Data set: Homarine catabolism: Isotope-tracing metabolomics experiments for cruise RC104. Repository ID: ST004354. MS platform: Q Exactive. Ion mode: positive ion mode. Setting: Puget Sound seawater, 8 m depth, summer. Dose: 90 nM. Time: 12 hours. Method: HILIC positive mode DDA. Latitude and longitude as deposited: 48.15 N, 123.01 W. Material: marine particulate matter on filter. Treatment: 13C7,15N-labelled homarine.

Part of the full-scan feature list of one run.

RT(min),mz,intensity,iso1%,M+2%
14.80,82.5377,1.3e4,-,-
14.80,222.9675,1.0e4,-,-
14.80,223.0502,1.0e4,-,-
14.80,710.9915,1.0e4,-,-
14.80,290.2689,9.8e3,-,-
14.80,268.9509,8.7e3,-,-
14.80,293.9909,8.0e3,-,-
14.82,261.9970,4.1e4,-,-
14.82,223.0053,1.3e4,-,-
14.82,484.9608,1.1e4,-,-
14.82,355.3681,1.1e4,-,-
14.82,599.9542,9.9e3,-,-
14.82,204.0006,9.6e3,-,-
14.82,483.9077,8.6e3,-,-
14.82,294.9461,8.0e3,-,-
14.82,367.9082,7.9e3,-,-
14.82,158.0964,7.7e3,-,-
14.82,117.0661,7.5e3,-,-
14.82,246.0277,7.0e3,-,-
14.82,252.9644,6.7e3,-,-
14.84,450.8878,9.3e3,-,-
14.84,370.9020,9.3e3,-,-
14.84,98.0798,7.7e3,-,-
14.84,163.0754,7.6e3,-,-
14.84,88.0881,7.2e3,-,-
14.84,179.0638,7.2e3,-,-
14.84,510.8462,7.0e3,-,-
14.87,296.9348,9.3e3,-,-
14.87,139.9879,8.7e3,-,-
14.87,145.9855,7.9e3,-,-
14.87,264.0134,7.5e3,-,-
14.89,73.5324,7.8e3,-,-
14.94,492.3238,9.8e3,-,-
14.94,710.4749,9.0e3,-,-
14.94,89.0603,8.0e3,-,-
14.96,125.0711,1.4e4,-,-
14.96,536.1654,7.5e3,-,-
14.98,94.5472,1.4e4,-,-
14.98,226.1802,7.6e3,-,-
15.01,280.6611,1.1e4,-,-
15.01,77.0393,1.1e4,-,-
15.01,396.3948,1.0e4,-,-
15.01,149.0598,9.4e3,-,-
15.01,208.1697,9.2e3,-,-
15.03,106.0529,8.9e3,-,-
15.03,104.1074,7.6e3,-,-
15.03,166.0499,7.5e3,-,-
15.03,143.0302,6.8e3,-,-
15.05,105.0451,1.9e4,-,-
15.05,294.6642,1.5e4,-,-
15.05,243.2067,7.5e3,-,-
15.08,142.0039,9.1e3,-,-
15.08,81.5212,7.5e3,-,-
15.10,739.9220,8.1e3,-,-
15.12,270.1481,3.3e4,-,-
15.12,202.0856,2.5e4,-,-
15.12,470.8814,2.4e4,-,-
15.12,220.1332,1.7e4,-,-
15.12,273.6532,1.3e4,-,-
15.12,585.8753,1.3e4,-,-
15.12,183.0271,9.9e3,-,-
15.12,700.8688,9.1e3,-,-
15.14,486.8589,3.0e4,-,-
15.14,601.8527,2.0e4,-,-
15.14,716.8471,1.8e4,-,-
15.14,624.9285,1.1e4,-,-
15.14,493.9571,9.7e3,-,-
15.14,510.8462,9.0e3,-,-
15.14,472.8779,7.6e3,-,-
15.14,372.9262,7.5e3,-,-
15.14,181.1628,7.1e3,-,-
15.17,509.9349,1.2e4,-,-
15.17,332.1155,1.1e4,-,-
15.17,514.8900,1.0e4,-,-
15.17,352.2594,1.0e4,-,-
15.17,641.8178,8.5e3,-,-
15.19,257.1529,5.1e4,-,-
15.19,396.9138,2.5e4,-,-
15.19,520.3553,2.4e4,33,-
15.19,412.8914,2.3e4,-,-
15.19,371.8648,2.2e4,-,-
15.19,257.9324,2.0e4,-,-
15.19,493.8831,1.2e4,-,-
15.19,214.0694,1.2e4,-,-
15.19,358.2012,1.1e4,-,-
15.19,281.0082,1.1e4,-,-
15.19,477.9055,1.0e4,-,-
15.19,474.8385,9.2e3,-,-
15.19,139.0073,7.9e3,-,-
15.19,526.8239,7.5e3,-,-
15.21,338.9240,5.2e4,-,-
15.21,284.1968,4.4e4,-,-
15.21,394.9407,1.8e4,-,-
15.21,417.8469,1.8e4,-,-
15.21,309.0396,1.6e4,-,-
15.21,379.9379,1.3e4,-,-
15.21,395.9155,1.2e4,-,-
15.21,436.8791,1.2e4,-,-
15.21,361.9998,8.3e3,-,-
15.21,475.8367,7.1e3,-,-
15.21,519.8451,7.0e3,-,-
15.24,297.8974,4.8e4,-,-
15.24,262.8879,2.4e4,-,-
15.24,320.9734,2.3e4,-,-
15.24,401.8691,1.4e4,-,-
15.24,458.8609,1.4e4,-,-
15.24,400.9118,1.3e4,-,-
15.24,416.8894,9.5e3,-,-
15.24,440.9227,7.8e3,-,-
15.24,167.0495,7.6e3,-,-
15.26,285.9637,2.4e4,-,-
15.26,304.9957,1.2e4,-,-
15.26,399.8961,1.1e4,-,-
15.29,299.9812,2.8e4,-,-
15.29,322.9464,2.0e4,-,-
15.29,217.9407,1.7e4,-,-
15.29,183.9652,1.5e4,-,-
15.29,123.0490,1.4e4,-,-
15.29,360.8933,1.1e4,-,-
15.29,360.9059,1.1e4,-,-
15.29,158.9126,9.6e3,-,-
15.29,285.2002,7.7e3,-,-
15.29,348.9672,7.6e3,-,-
15.29,405.9130,7.2e3,-,-
15.29,359.8592,7.0e3,-,-
15.33,166.0145,3.8e4,-,-
15.33,315.9587,3.3e4,-,-
15.33,319.8796,2.3e4,-,-
15.33,281.9832,1.1e4,-,-
15.33,258.9672,1.0e4,-,-
15.33,256.9305,9.5e3,-,-
15.35,181.0308,1.7e4,-,-
15.37,401.9199,8.4e3,-,-
15.40,258.9547,2.0e4,-,-
15.40,376.8709,1.7e4,-,-
15.40,417.8975,1.3e4,-,-
15.40,325.8838,8.2e3,-,-
15.40,248.0550,7.1e3,-,-
15.42,364.9448,1.2e4,-,-
15.42,341.8614,1.1e4,-,-
15.42,139.0283,7.3e3,-,-
15.45,199.9302,1.8e4,-,-
15.45,195.0252,6.9e3,-,-
15.50,239.9226,5.8e4,-,-
15.50,223.9451,3.3e4,-,-
15.50,274.9322,2.9e4,-,-
15.52,225.9798,1.1e4,-,-
15.52,284.0036,7.4e3,-,-
15.52,242.9525,7.3e3,-,-
15.52,521.3584,6.7e3,-,-
15.54,298.9472,3.2e4,-,-
15.54,340.9040,2.9e4,-,-
15.54,273.8981,1.8e4,-,-
15.54,180.8945,8.9e3,-,-
15.54,255.8965,7.5e3,-,-
15.54,232.9842,7.5e3,-,-
15.57,184.0374,1.0e4,-,-
15.57,158.9862,1.0e4,-,-
15.57,375.8369,8.0e3,-,-
15.59,257.9206,2.5e4,-,-
15.59,203.1504,1.7e4,-,-
15.59,442.8841,9.7e3,-,-
15.59,400.8858,9.2e3,-,-
15.61,308.0911,2.0e4,-,-
15.61,222.9110,1.7e4,-,-
15.61,314.9247,1.0e4,-,-
15.61,167.0128,6.6e3,-,-
15.66,261.9305,8.0e3,-,-
15.69,117.1138,1.5e4,-,-
15.71,297.9131,1.2e4,-,-
15.71,282.9696,1.2e4,-,-
15.71,380.9223,1.2e4,-,-
15.71,323.8924,1.1e4,-,-
15.71,398.8945,8.8e3,-,-
15.73,164.9206,4.4e4,-,-
15.73,238.8885,2.3e4,-,-
15.73,256.8865,1.3e4,-,-
15.75,126.0414,1.0e4,-,-
15.80,153.0902,1.3e4,-,-
15.80,183.0284,7.9e3,-,-
15.80,240.1424,6.8e3,-,-
15.87,156.9907,2.2e4,-,-
15.87,162.9845,6.9e3,-,-
15.87,73.0784,6.6e3,-,-
15.92,198.8962,1.6e4,-,-
15.92,123.0490,8.6e3,-,-
15.92,320.9110,7.4e3,-,-
15.94,304.8603,1.1e4,-,-
15.97,339.8700,2.2e4,-,-
15.99,117.1389,7.6e3,-,-
16.02,363.8848,1.1e4,-,-
16.02,204.9131,9.0e3,-,-
16.06,138.0550,7.1e3,-,-
16.08,112.0874,7.6e3,-,-
16.08,215.1456,7.3e3,-,-
16.08,208.1697,7.0e3,-,-
16.11,197.1286,7.4e3,-,-
16.16,333.9069,6.6e3,-,-
16.16,193.1336,6.6e3,-,-
16.18,181.0309,3.4e4,-,-
